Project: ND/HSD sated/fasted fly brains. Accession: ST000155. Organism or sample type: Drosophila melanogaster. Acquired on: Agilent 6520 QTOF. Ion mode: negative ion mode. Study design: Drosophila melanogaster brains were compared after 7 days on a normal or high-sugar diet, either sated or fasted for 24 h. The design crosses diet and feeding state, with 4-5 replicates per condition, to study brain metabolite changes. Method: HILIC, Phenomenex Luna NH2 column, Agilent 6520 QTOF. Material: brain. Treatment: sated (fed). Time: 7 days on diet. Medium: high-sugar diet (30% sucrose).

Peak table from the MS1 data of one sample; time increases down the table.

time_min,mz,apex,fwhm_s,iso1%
26.91,233.043,1.1e3,22,-
26.93,658.791,1.1e3,60,-
26.93,551.817,8.5e2,18,-
26.94,272.882,1.3e3,66,-
26.94,554.815,1.1e3,108,-
26.96,372.868,1.7e3,7,-
26.96,612.785,1.5e3,302,-
26.96,663.786,1.2e3,9,74
26.96,150.937,1.1e3,19,-
26.96,337.064,9.2e2,8,-
26.98,596.815,1.5e3,32,-
26.98,306.078,7.3e2,30,-
26.99,399.863,1.6e3,166,-
26.99,637.785,1.1e3,112,-
26.99,174.057,1.1e3,18,-
27.01,196.906,1.9e3,45,-
27.01,212.913,1.4e3,89,-
27.01,198.952,1.1e3,16,-
27.01,701.798,7.1e2,71,-
27.03,152.931,7.8e2,38,-
27.04,380.905,2.5e3,108,-
27.04,276.880,1.0e3,125,-
27.04,681.794,9.3e2,17,-
27.06,657.798,1.1e3,6,-
27.06,491.801,7.8e2,82,-
27.06,597.824,7.3e2,9,-
27.08,260.919,1.8e3,45,-
27.08,177.039,7.7e2,12,-
27.09,622.821,1.3e3,279,-
27.09,276.882,1.0e3,19,-
27.09,759.770,8.6e2,96,-
27.09,362.895,7.8e2,25,-
27.09,544.846,7.5e2,70,-
27.11,214.914,2.6e3,185,-
27.11,577.819,2.6e3,296,-
27.11,519.848,2.6e3,242,-
27.11,354.856,1.8e3,71,-
27.11,226.010,1.2e3,19,-
27.11,312.984,1.0e3,9,-
27.11,593.777,7.2e2,25,-
27.13,520.847,2.1e3,80,-
27.13,275.880,1.4e3,66,-
27.13,379.909,1.3e3,69,-
27.13,150.937,1.2e3,8,-
27.13,595.796,9.1e2,11,-
27.13,621.824,8.7e2,60,-
27.13,864.739,7.1e2,24,-
27.13,340.895,7.1e2,32,-
27.14,441.872,2.4e3,99,-
27.14,580.813,2.0e3,290,-
27.14,700.802,1.2e3,11,-
27.14,431.835,1.1e3,53,-
27.14,640.781,9.9e2,228,-
27.14,115.075,7.1e2,14,-
27.16,138.937,2.2e3,75,-
27.16,560.806,1.2e3,98,-
27.18,176.935,1.5e3,20,-
27.18,700.797,1.1e3,104,-
27.18,537.806,1.1e3,79,-
27.18,291.087,1.0e3,18,-
27.18,343.995,9.4e2,34,-
27.18,295.889,8.5e2,32,-
27.19,198.955,1.0e3,9,-
27.19,317.891,9.8e2,122,-
27.19,400.862,8.5e2,69,-
27.19,320.885,7.2e2,49,-
27.19,207.000,7.0e2,14,-
27.21,235.181,2.1e3,61,-
27.21,499.842,1.7e3,175,-
27.21,682.790,1.5e3,254,-
27.21,760.767,1.4e3,54,-
27.23,311.904,2.5e3,77,-
27.23,192.903,2.4e3,137,-
27.23,416.269,1.3e3,45,-
27.23,521.848,7.6e2,30,-
27.23,276.116,7.2e2,7,-
27.24,477.289,2.2e3,10,22
27.24,442.870,1.7e3,118,-
27.24,285.049,1.1e3,28,-
27.24,330.849,9.3e2,24,-
27.24,381.907,9.0e2,35,-
27.24,175.955,8.9e2,29,-
27.24,209.937,8.7e2,36,-
27.26,432.834,1.0e3,13,-
27.26,637.791,1.0e3,14,-
27.28,339.896,1.4e3,97,-
27.28,276.930,1.3e3,43,-
27.28,94.981,9.2e2,31,-
27.28,176.982,8.6e2,6,-
27.28,332.898,8.2e2,15,-
27.28,366.890,7.3e2,5,-
27.31,253.019,1.1e3,48,-
27.31,330.987,9.4e2,16,-
27.31,134.971,8.0e2,9,-
27.33,505.321,1.5e3,7,-
27.33,98.951,8.4e2,9,-
27.33,289.907,7.1e2,32,-
27.34,431.835,9.9e2,43,-
27.34,658.791,8.9e2,46,-
27.34,494.958,7.8e2,16,-
